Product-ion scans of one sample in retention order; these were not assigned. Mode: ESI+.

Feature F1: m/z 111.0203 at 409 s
Peak: 88.024 / 21
Peak: 90.528 / 28
Peak: 99.513 / 39
Peak: 99.517 / 23
Peak: 99.527 / 29
Peak: 100.009 / 19
Peak: 100.510 / 23
Peak: 108.449 / 19
Peak: 108.517 / 100
Peak: 108.534 / 26

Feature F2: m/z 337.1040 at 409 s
Peak: 199.000 / 20
Peak: 235.173 / 23
Peak: 249.214 / 23
Peak: 296.908 / 18
Peak: 297.193 / 19
Peak: 307.313 / 18
Peak: 315.186 / 19
Peak: 316.138 / 14
Peak: 335.030 / 32
Peak: 337.101 / 100

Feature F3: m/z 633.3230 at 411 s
Peak: 265.152 / 16
Peak: 439.675 / 17
Peak: 442.942 / 21
Peak: 465.310 / 20
Peak: 466.316 / 18
Peak: 513.371 / 16
Peak: 601.787 / 19
Peak: 630.071 / 14
Peak: 631.021 / 19
Peak: 633.321 / 100

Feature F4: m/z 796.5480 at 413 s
Peak: 239.141 / 17
Peak: 357.189 / 19
Peak: 443.146 / 19
Peak: 511.160 / 16
Peak: 655.015 / 18
Peak: 695.063 / 26
Peak: 749.882 / 18
Peak: 793.493 / 20
Peak: 794.520 / 19
Peak: 796.540 / 100

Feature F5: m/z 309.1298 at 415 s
Peak: 118.086 / 13
Peak: 178.086 / 13
Peak: 218.865 / 19
Peak: 222.905 / 10
Peak: 222.973 / 10
Peak: 267.942 / 10
Peak: 288.081 / 10
Peak: 291.155 / 8
Peak: 307.219 / 7
Peak: 309.129 / 100

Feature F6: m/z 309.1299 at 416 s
Peak: 159.029 / 12
Peak: 169.959 / 10
Peak: 212.864 / 12
Peak: 240.910 / 10
Peak: 270.888 / 15
Peak: 273.151 / 8
Peak: 285.051 / 8
Peak: 286.886 / 10
Peak: 307.227 / 11
Peak: 309.133 / 100

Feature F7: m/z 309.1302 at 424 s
Peak: 91.054 / 11
Peak: 109.099 / 8
Peak: 137.133 / 14
Peak: 162.904 / 8
Peak: 218.864 / 8
Peak: 226.193 / 9
Peak: 262.222 / 9
Peak: 274.936 / 11
Peak: 292.832 / 9
Peak: 309.130 / 100

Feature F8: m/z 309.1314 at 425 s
Peak: 93.073 / 11
Peak: 114.992 / 9
Peak: 131.077 / 9
Peak: 137.145 / 10
Peak: 173.135 / 15
Peak: 265.180 / 7
Peak: 299.893 / 10
Peak: 307.221 / 9
Peak: 307.258 / 11
Peak: 309.130 / 100

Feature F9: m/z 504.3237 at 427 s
Peak: 131.034 / 34
Peak: 265.158 / 35
Peak: 288.172 / 40
Peak: 288.922 / 35
Peak: 329.321 / 32
Peak: 395.237 / 32
Peak: 428.896 / 37
Peak: 501.348 / 35
Peak: 502.372 / 39
Peak: 504.327 / 100

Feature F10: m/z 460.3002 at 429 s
Peak: 93.070 / 40
Peak: 133.085 / 62
Peak: 210.121 / 43
Peak: 234.849 / 49
Peak: 240.156 / 36
Peak: 261.133 / 40
Peak: 352.748 / 35
Peak: 422.826 / 47
Peak: 458.361 / 43
Peak: 460.303 / 100

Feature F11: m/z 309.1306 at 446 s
Peak: 99.119 / 21
Peak: 111.050 / 14
Peak: 113.097 / 12
Peak: 135.075 / 16
Peak: 236.874 / 16
Peak: 246.224 / 18
Peak: 259.864 / 15
Peak: 290.859 / 20
Peak: 303.867 / 18
Peak: 309.131 / 100

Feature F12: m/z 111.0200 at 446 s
Peak: 91.505 / 50
Peak: 98.007 / 22
Peak: 99.442 / 7
Peak: 99.512 / 68
Peak: 100.511 / 14
Peak: 107.187 / 23
Peak: 108.518 / 100
Peak: 109.024 / 22

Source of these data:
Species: Homo sapiens
Instrument: maXis
Time: Week 6
Material: skin swab, upper back
Clinical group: healthy
Method: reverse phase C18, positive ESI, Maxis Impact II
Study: Lululemon clothes study
MassIVE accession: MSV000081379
